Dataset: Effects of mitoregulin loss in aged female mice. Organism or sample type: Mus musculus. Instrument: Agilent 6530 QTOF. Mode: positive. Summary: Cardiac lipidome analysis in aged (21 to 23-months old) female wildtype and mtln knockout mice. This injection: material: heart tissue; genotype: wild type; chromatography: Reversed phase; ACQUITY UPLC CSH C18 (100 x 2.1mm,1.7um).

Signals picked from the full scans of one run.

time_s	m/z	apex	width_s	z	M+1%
292	851.509	1.8e3	3	-	-
293	767.614	8.4e3	5	1	45
293	384.313	5.9e3	5	-	-
293	384.808	3.5e3	3	-	-
294	795.575	2.4e3	5	1	59
295	621.311	1.4e4	4	1	35
295	826.582	1.2e4	4	1	54
295	659.266	7.6e3	4	1	37
295	666.368	5.6e3	4	1	37
295	840.594	5.1e3	4	1	61
295	694.400	3.7e3	4	-	-
295	684.467	3.5e3	5	1	43
295	761.460	3.0e3	5	1	47
295	736.447	3.0e3	4	1	41
295	725.457	2.5e3	5	-	-
295	720.422	2.2e3	4	1	60
295	812.563	2.0e3	4	1	58
296	422.398	3.9e3	6	1	33
296	509.505	1.8e3	5	-	-
297	580.432	2.6e3	6	1	39
297	444.381	2.3e3	6	-	-
298	544.328	5.4e3	4	2	60
298	545.328	4.0e3	4	2	53
298	628.478	2.9e3	5	-	-
298	473.317	2.3e3	5	-	-
298	1087.647	2.1e3	5	1	64
298	173.078	1.7e3	34	-	-
298	560.423	4.0e3	14	1	43
298	331.161	3.4e3	24	1	19
298	225.209	3.3e3	26	-	-
298	574.437	3.1e3	4	1	39
298	417.293	1.9e3	4	-	-
299	398.328	2.5e3	4	-	-
299	263.179	2.2e3	5	-	-
299	575.902	2.1e3	4	-	-
299	509.070	1.9e3	4	2	72
300	678.425	4.4e3	6	3	112
300	612.484	4.3e3	5	1	38
300	303.129	4.1e3	25	-	-
300	423.322	2.5e3	4	-	-
300	1017.128	2.1e3	6	2	115
300	509.322	2.0e3	6	2	47
301	430.424	2.1e3	4	-	-
301	820.547	2.0e3	8	1	57
301	606.441	1.9e3	7	1	49
301	866.575	1.9e3	23	-	-
302	390.335	8.9e3	5	-	-
302	822.564	5.9e3	22	1	60
302	406.308	1.8e3	9	-	-
302	741.705	1.7e3	4	1	56
303	368.353	6.9e3	5	1	36
303	717.690	4.5e3	4	1	47
303	757.681	3.9e3	4	1	52
303	374.360	3.5e3	4	-	-
303	427.253	1.0e4	4	1	40
303	590.433	9.4e3	4	1	38
303	576.417	9.4e3	5	1	35
303	467.244	7.9e3	6	1	41
303	506.340	5.2e3	5	1	38
303	489.314	5.0e3	5	-	-
303	502.318	4.2e3	22	1	51
303	445.264	2.0e3	6	-	-
303	516.334	2.0e3	22	-	-
303	745.568	1.7e3	4	-	-
303	196.126	1.6e3	6	-	-
304	344.228	3.7e3	254	1	20
304	307.336	2.8e3	9	-	-
304	385.367	2.2e3	4	-	-
304	367.358	1.8e3	5	-	-
305	884.544	1.1e4	9	1	51
305	702.213	5.2e3	4	1	65
305	546.408	3.8e3	8	-	-
305	562.410	2.2e3	5	1	42
305	578.386	1.7e3	9	-	-
306	642.439	5.1e3	5	1	45
306	712.512	3.2e3	4	1	56
306	889.502	2.0e3	7	1	61
307	422.399	4.1e3	6	1	36
307	441.297	3.4e3	14	1	44
307	509.505	2.1e3	4	-	-
307	694.465	2.0e3	5	1	59
307	624.649	2.0e3	3	-	-
308	444.381	3.4e3	6	-	-
308	494.494	2.2e3	5	1	51
308	425.447	4.5e3	11	-	-
308	687.676	2.4e3	7	1	49
308	705.686	1.7e3	6	1	50
308	867.545	1.7e3	9	-	-
309	437.194	5.6e3	13	1	30
310	716.691	4.9e3	5	1	56
310	749.603	1.8e3	6	-	-
311	319.336	1.2e4	6	1	24
311	321.317	6.8e3	5	1	27
311	680.685	5.3e3	6	-	-
311	693.386	4.7e3	5	1	49
311	140.068	4.0e3	6	-	-
311	810.542	1.7e3	16	-	-
311	111.117	1.6e3	4	-	-
311	1019.018	5.0e3	6	1	75
311	343.349	4.6e3	6	-	-
311	824.566	1.9e3	22	-	-
312	767.613	4.1e3	5	-	-
312	376.299	3.8e3	6	-	-
312	1006.661	3.7e3	4	1	68
313	419.322	1.5e4	9	1	31
313	566.443	8.9e3	6	1	37
313	860.544	4.8e3	5	1	74
313	302.303	2.5e3	6	-	-
313	484.329	1.7e3	8	2	45
315	385.330	6.7e3	8	1	31
315	358.367	1.8e3	24	1	29
315	472.434	1.7e3	6	-	-
316	520.435	2.2e3	21	1	36
316	526.381	1.9e3	5	1	32
316	506.421	3.3e3	14	-	-
316	886.556	2.2e3	7	-	-
316	330.335	2.0e3	95	-	-
316	492.403	1.8e3	20	1	45
316	584.479	1.8e3	4	1	47
317	436.415	7.4e3	5	1	35
317	458.397	5.0e3	4	1	36
317	736.446	2.6e3	4	1	36
317	666.369	2.3e3	4	1	40
317	523.519	2.2e3	6	1	43
317	537.535	2.0e3	6	1	48
317	750.467	2.0e3	4	-	-
318	656.482	4.8e3	4	1	44
318	362.299	2.6e3	11	-	-
318	757.599	2.3e3	5	1	50
318	606.475	2.2e3	6	1	54
318	836.544	1.1e4	6	1	53
318	441.299	4.7e3	18	1	47
318	841.502	2.7e3	6	1	57
318	743.585	2.6e3	5	1	54
318	678.454	2.3e3	4	1	40
318	819.520	2.3e3	7	1	63
319	826.539	3.9e3	6	1	57
320	526.368	2.0e3	12	1	26
321	694.468	1.7e4	4	1	48
321	421.364	5.4e3	4	1	27
321	778.562	3.6e3	4	-	-
321	321.350	1.9e3	4	-	-
321	228.197	1.7e3	52	-	-
321	399.376	1.6e3	3	-	-
321	764.548	7.7e3	5	1	54
321	413.267	2.8e3	26	-	-
321	407.314	2.4e3	9	-	-
322	481.875	6.8e3	6	2	65
322	795.646	2.2e3	6	1	53
322	173.078	1.9e3	48	-	-
322	388.255	1.7e3	134	-	-
323	698.485	2.3e3	5	-	-
323	398.332	1.7e3	5	-	-
323	186.058	1.1e4	56	-	-
323	431.306	2.0e3	6	-	-
324	934.640	1.3e4	4	1	64
324	955.571	8.2e3	5	1	60
324	939.597	7.9e3	4	1	62
325	224.128	1.2e4	61	-	-
325	575.905	3.3e3	7	1	27
325	685.918	3.0e3	5	2	84
326	118.086	2.3e4	59	-	-
327	812.544	2.0e3	8	1	56
328	217.104	4.4e3	51	-	-
328	547.518	3.0e3	5	1	45
328	587.511	2.4e3	5	1	43
328	240.151	1.7e3	31	-	-
329	436.415	7.2e3	5	1	31
329	458.397	5.6e3	5	1	40
329	104.134	4.4e3	63	-	-
329	523.519	2.9e3	6	1	35
329	537.534	2.7e3	6	1	42
329	333.350	1.8e3	5	-	-
330	433.363	1.0e4	6	1	29
330	519.284	2.0e3	6	-	-
330	541.262	1.5e4	5	1	46
331	670.467	1.8e4	5	1	43
331	1006.765	1.4e4	5	1	61
331	740.545	8.6e3	5	1	54
331	336.262	4.9e3	6	3	62
331	525.901	4.7e3	5	-	-
331	536.309	4.3e3	5	1	48
331	754.559	3.4e3	5	1	59
331	557.236	2.8e3	6	1	46
331	427.256	1.8e3	5	-	-
331	675.423	1.7e3	5	-	-
331	384.773	1.7e3	38	-	-
332	354.301	6.9e3	6	2	46
332	707.592	3.7e3	6	1	54
333	788.542	6.4e3	6	1	46
333	771.514	2.4e3	6	1	49
333	554.440	4.3e3	6	1	35
333	399.346	1.7e3	8	-	-
333	421.328	1.7e3	9	1	43
334	239.223	3.1e3	43	-	-
334	665.138	1.9e3	5	-	-
335	352.356	4.8e3	5	1	26
335	261.131	4.3e3	47	-	-
335	494.496	2.0e3	5	1	45
335	187.060	1.6e3	55	-	-
